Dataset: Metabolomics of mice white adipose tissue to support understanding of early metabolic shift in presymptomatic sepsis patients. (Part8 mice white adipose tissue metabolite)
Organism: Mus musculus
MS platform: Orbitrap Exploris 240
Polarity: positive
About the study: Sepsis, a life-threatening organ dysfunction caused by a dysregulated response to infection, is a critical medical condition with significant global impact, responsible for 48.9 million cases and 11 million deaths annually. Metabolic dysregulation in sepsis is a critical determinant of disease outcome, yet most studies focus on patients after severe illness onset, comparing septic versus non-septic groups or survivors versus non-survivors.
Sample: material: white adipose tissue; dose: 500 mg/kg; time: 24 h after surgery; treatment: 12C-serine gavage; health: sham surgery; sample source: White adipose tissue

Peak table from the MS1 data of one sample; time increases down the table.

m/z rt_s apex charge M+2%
85.101 733 7.6e4 - -
313.178 733 6.7e4 - -
447.282 733 5.7e4 - -
253.946 733 5.7e4 - -
150.112 733 5.7e4 - -
344.316 733 1.7e5 - -
402.358 733 7.3e4 - -
313.310 733 6.5e4 - -
103.075 733 6.5e4 - -
730.532 734 1.5e5 - -
380.337 734 7.1e4 - -
184.133 734 6.7e4 - -
614.484 735 2.0e5 1 -
466.374 735 1.8e5 - -
199.126 735 7.9e4 - -
454.767 735 6.6e4 - -
148.097 735 6.5e4 - -
121.954 735 6.4e4 - -
246.178 735 6.2e4 - -
155.047 735 5.7e4 - -
489.315 735 5.5e4 - -
297.279 735 1.9e5 - -
143.070 735 7.8e4 - -
518.812 735 7.2e4 - -
213.185 735 6.6e4 - -
587.868 735 6.4e4 - -
684.297 735 6.1e4 - -
481.891 735 6.1e4 - -
595.371 735 5.6e4 - -
337.272 736 1.1e5 - -
135.117 736 8.7e4 - -
347.125 736 6.4e4 - -
684.203 736 5.8e4 - -
631.392 737 1.0e5 - -
230.183 737 8.2e4 - -
265.253 737 7.0e4 - -
570.458 737 2.7e5 1 -
474.415 737 1.1e5 - -
86.060 737 8.1e4 - -
199.133 737 6.9e4 - -
691.350 737 6.6e4 - -
446.802 738 7.5e4 - -
318.264 738 6.3e4 - -
158.962 739 6.9e4 - -
253.946 739 6.0e4 - -
215.164 739 5.9e4 - -
73.969 739 5.3e4 - -
526.431 739 2.5e5 1 -
306.300 739 8.5e4 - -
337.932 739 7.1e4 - -
67.054 739 5.6e4 - -
163.112 739 5.5e4 - -
642.479 740 1.9e5 1 -
422.348 740 9.1e4 - -
761.588 740 7.4e4 - -
287.258 740 7.0e4 - -
595.372 740 6.9e4 - -
135.102 740 6.9e4 - -
154.123 740 6.9e4 - -
187.133 740 6.8e4 - -
804.490 740 6.6e4 - -
193.159 740 6.4e4 - -
97.101 740 6.3e4 - -
225.111 740 5.3e4 - -
309.240 741 1.1e5 - -
207.159 741 6.2e4 - -
522.753 741 5.5e4 - -
503.799 742 7.0e4 - -
384.838 742 6.1e4 - -
445.288 742 6.0e4 - -
471.795 742 5.9e4 - -
440.382 743 7.9e4 - -
125.032 743 7.6e4 - -
470.812 743 7.5e4 - -
89.964 743 6.8e4 - -
482.405 743 2.9e5 1 -
598.452 743 2.5e5 1 -
225.185 743 8.2e4 - -
267.268 743 6.9e4 - -
230.890 743 6.7e4 - -
495.345 743 6.5e4 - -
184.144 743 6.4e4 - -
551.345 743 6.3e4 - -
200.164 743 5.9e4 - -
624.236 744 7.1e4 - -
181.987 744 6.5e4 - -
326.147 744 6.3e4 - -
158.118 744 5.9e4 - -
202.144 744 5.6e4 - -
479.371 745 3.4e5 - -
439.379 745 2.5e5 - -
385.379 745 1.9e5 - -
152.969 745 7.7e4 - -
431.777 745 6.4e4 - -
447.283 745 6.0e4 - -
744.454 745 5.5e4 - -
313.274 745 3.7e5 1 -
438.379 745 2.7e5 - -
369.240 745 7.9e4 - -
88.022 745 7.6e4 - -
121.954 745 6.4e4 - -
237.221 745 6.0e4 - -
394.353 746 2.1e5 - -
183.174 746 8.3e4 - -
332.289 746 6.9e4 - -
361.222 746 6.5e4 - -
73.969 746 5.8e4 - -
180.102 746 5.6e4 - -
289.274 747 3.0e5 - -
427.303 747 1.8e5 - -
377.326 747 1.4e5 - -
521.829 747 7.9e4 - -
153.127 747 7.7e4 - -
119.086 747 7.3e4 - -
369.384 747 7.2e4 - -
719.703 747 6.6e4 - -
481.890 747 6.4e4 - -
241.143 747 5.5e4 - -
256.300 747 5.3e4 - -
554.428 747 2.0e5 - -
350.326 747 2.0e5 - -
387.310 747 9.1e4 - -
244.227 747 8.1e4 - -
268.227 747 7.5e4 - -
359.243 747 6.6e4 - -
532.710 747 6.2e4 - -
684.203 747 6.2e4 - -
269.174 747 5.5e4 - -
253.946 747 5.4e4 - -
477.301 748 8.1e4 - -
215.126 748 7.7e4 - -
549.507 748 7.3e4 - -
246.178 748 7.1e4 - -
700.262 748 5.5e4 - -
333.300 749 2.4e5 - -
348.275 749 2.3e5 - -
760.463 749 7.6e4 - -
225.185 749 6.2e4 - -
129.048 749 6.1e4 - -
70.065 749 8.9e4 - -
174.962 749 7.7e4 - -
467.301 749 7.2e4 - -
158.962 749 7.0e4 - -
175.036 749 5.8e4 - -
135.969 749 5.5e4 - -
331.889 750 7.4e4 - -
197.117 750 6.7e4 - -
195.100 750 5.6e4 - -
422.311 751 6.9e4 - -
278.246 751 6.2e4 - -
384.838 751 5.8e4 - -
489.315 751 5.7e4 - -
365.303 751 5.5e4 - -
480.374 751 1.1e5 - -
272.258 751 7.9e4 - -
653.406 751 7.5e4 - -
168.102 751 6.2e4 - -
614.484 751 6.0e4 - -
510.400 752 1.6e5 - -
543.842 752 9.7e4 - -
343.296 752 6.5e4 - -
154.123 752 6.2e4 - -
213.160 753 9.1e4 - -
193.143 753 8.6e4 - -
538.539 753 7.5e4 - -
300.290 753 7.1e4 - -
804.490 753 6.3e4 - -
297.082 753 5.7e4 - -
142.123 753 5.5e4 - -
206.988 753 7.6e4 - -
177.112 753 6.3e4 - -
528.768 754 7.9e4 - -
269.211 754 7.6e4 - -
267.268 754 6.3e4 - -
184.133 754 6.0e4 - -
691.350 754 6.0e4 - -
565.855 754 6.0e4 - -
285.298 754 9.4e4 - -
601.374 754 6.1e4 - -
96.044 754 6.0e4 - -
114.066 754 6.0e4 - -
522.597 754 5.3e4 - -
174.992 755 6.5e4 - -
319.284 755 5.9e4 - -
366.373 755 5.6e4 - -
187.096 755 5.4e4 - -
716.552 756 1.3e5 - -
127.112 756 8.3e4 - -
103.050 756 8.1e4 - -
158.118 756 6.3e4 - -
454.767 756 5.9e4 - -
230.183 756 5.7e4 - -
200.165 756 8.9e4 - -
521.773 756 7.8e4 - -
190.988 756 7.0e4 - -
268.227 756 6.1e4 - -
361.222 756 5.9e4 - -
256.300 756 5.4e4 - -
97.101 757 7.4e4 - -
221.154 757 6.2e4 - -
